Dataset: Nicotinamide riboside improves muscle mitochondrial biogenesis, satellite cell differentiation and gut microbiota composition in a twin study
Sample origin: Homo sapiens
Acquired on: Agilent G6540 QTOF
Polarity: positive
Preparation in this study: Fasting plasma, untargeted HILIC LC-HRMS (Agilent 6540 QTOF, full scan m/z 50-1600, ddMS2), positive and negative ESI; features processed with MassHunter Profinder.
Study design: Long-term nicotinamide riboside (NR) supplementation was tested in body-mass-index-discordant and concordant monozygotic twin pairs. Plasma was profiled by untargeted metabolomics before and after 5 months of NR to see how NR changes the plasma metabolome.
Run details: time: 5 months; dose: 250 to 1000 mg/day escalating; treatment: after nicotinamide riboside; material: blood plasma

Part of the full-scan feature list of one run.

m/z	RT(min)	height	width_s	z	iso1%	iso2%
440.385	0.10	6.7e2	6	-	-	-
133.080	0.11	4.1e2	6	-	-	-
125.070	0.12	4.3e2	9	-	-	-
198.184	0.12	4.1e2	4	-	-	-
354.337	0.13	6.2e2	17	-	-	-
124.039	0.13	5.3e2	11	-	-	-
352.313	0.13	5.1e2	4	-	-	-
172.130	0.13	4.0e2	5	-	-	-
408.333	0.14	5.1e2	4	-	-	-
716.548	0.14	4.5e2	16	-	-	-
924.011	0.14	4.4e2	9	-	-	-
364.145	0.14	4.1e2	4	-	-	-
290.283	0.15	4.0e2	4	-	-	-
396.333	0.15	3.8e2	9	-	-	-
285.298	0.16	1.1e3	19	-	-	-
392.342	0.16	4.4e2	4	-	-	-
152.118	0.17	4.9e2	6	-	-	-
306.277	0.17	4.3e2	10	-	-	-
230.177	0.17	4.2e2	11	-	-	-
114.091	0.18	1.4e3	5	-	-	-
185.163	0.18	4.9e2	12	-	-	-
121.089	0.19	5.2e2	15	-	-	-
679.516	0.19	4.9e2	5	-	-	-
198.158	0.19	4.7e2	4	-	-	-
309.298	0.20	7.8e2	9	-	-	-
182.985	0.21	4.5e2	10	-	-	-
406.199	0.21	3.8e2	6	-	-	-
176.142	0.22	6.6e2	13	-	-	-
133.077	0.22	5.6e2	16	-	-	-
216.195	0.22	4.5e2	10	-	-	-
89.060	0.23	7.8e2	9	-	-	-
566.570	0.23	4.8e2	19	-	-	-
235.133	0.23	4.4e2	4	-	-	-
156.138	0.23	4.2e2	6	-	-	-
172.956	0.24	3.9e2	10	-	-	-
267.176	0.24	3.8e2	6	-	-	-
199.129	0.25	1.3e3	17	-	-	-
213.142	0.25	7.4e2	12	-	-	-
294.249	0.25	5.5e2	4	-	-	-
528.430	0.25	4.8e2	7	-	-	-
110.060	0.25	4.1e2	6	-	-	-
243.208	0.26	8.0e2	19	-	-	-
227.209	0.26	4.9e2	3	-	-	-
542.422	0.26	3.8e2	7	-	-	-
239.151	0.27	8.9e2	5	-	-	-
185.081	0.27	4.6e2	7	-	-	-
147.057	0.27	4.0e2	6	-	-	-
240.196	0.27	3.8e2	7	-	-	-
288.253	0.30	4.8e2	6	-	-	-
676.678	0.30	4.1e2	10	-	-	-
266.104	0.30	3.8e2	12	-	-	-
334.306	0.31	6.7e2	6	-	-	-
325.198	0.31	6.2e2	7	-	-	-
156.113	0.31	5.7e2	10	-	-	-
410.348	0.31	4.9e2	7	-	-	-
131.081	0.31	4.7e2	6	-	-	-
243.287	0.32	1.5e3	9	-	-	-
224.128	0.32	4.8e2	8	-	-	-
198.159	0.32	4.3e2	6	-	-	-
198.185	0.32	4.1e2	10	-	-	-
238.190	0.32	4.0e2	7	-	-	-
244.262	0.32	3.9e2	14	-	-	-
466.372	0.33	4.3e2	4	-	-	-
337.327	0.34	7.7e2	8	-	-	-
184.144	0.34	5.3e2	6	-	-	-
223.216	0.34	5.1e2	7	-	-	-
138.102	0.34	4.4e2	12	-	-	-
200.201	0.34	4.3e2	6	-	-	-
251.155	0.35	6.3e2	5	-	-	-
680.517	0.35	5.1e2	7	-	-	-
230.174	0.35	4.9e2	6	-	-	-
306.280	0.35	4.9e2	9	-	-	-
169.134	0.35	4.7e2	16	-	-	-
107.071	0.35	4.5e2	11	-	-	-
59.060	0.36	6.7e2	7	-	-	-
498.404	0.36	5.4e2	8	-	-	-
209.163	0.36	5.2e2	4	-	-	-
226.121	0.36	4.9e2	12	-	-	-
208.169	0.36	4.7e2	9	-	-	-
426.369	0.36	4.5e2	9	-	-	-
226.177	0.37	1.4e3	4	-	-	-
266.225	0.37	9.3e2	10	-	-	-
142.122	0.37	5.7e2	10	-	-	-
156.137	0.37	4.8e2	5	-	-	-
283.175	0.37	3.8e2	5	-	-	-
196.126	0.38	5.4e2	7	-	-	-
172.132	0.38	4.6e2	5	-	-	-
398.373	0.38	3.8e2	5	-	-	-
157.134	0.39	7.3e2	6	-	-	-
364.306	0.39	6.6e2	3	-	-	-
262.251	0.39	4.7e2	5	-	-	-
125.070	0.39	4.6e2	5	-	-	-
422.345	0.40	5.4e2	9	-	-	-
251.184	0.40	4.9e2	6	-	-	-
319.285	0.41	6.8e2	7	-	-	-
551.329	0.43	2.1e3	2	-	-	-
466.244	0.45	2.0e3	2	-	-	-
409.371	0.45	1.9e3	4	-	-	-
385.348	0.45	1.6e3	4	-	-	-
391.284	0.45	1.3e3	9	-	-	-
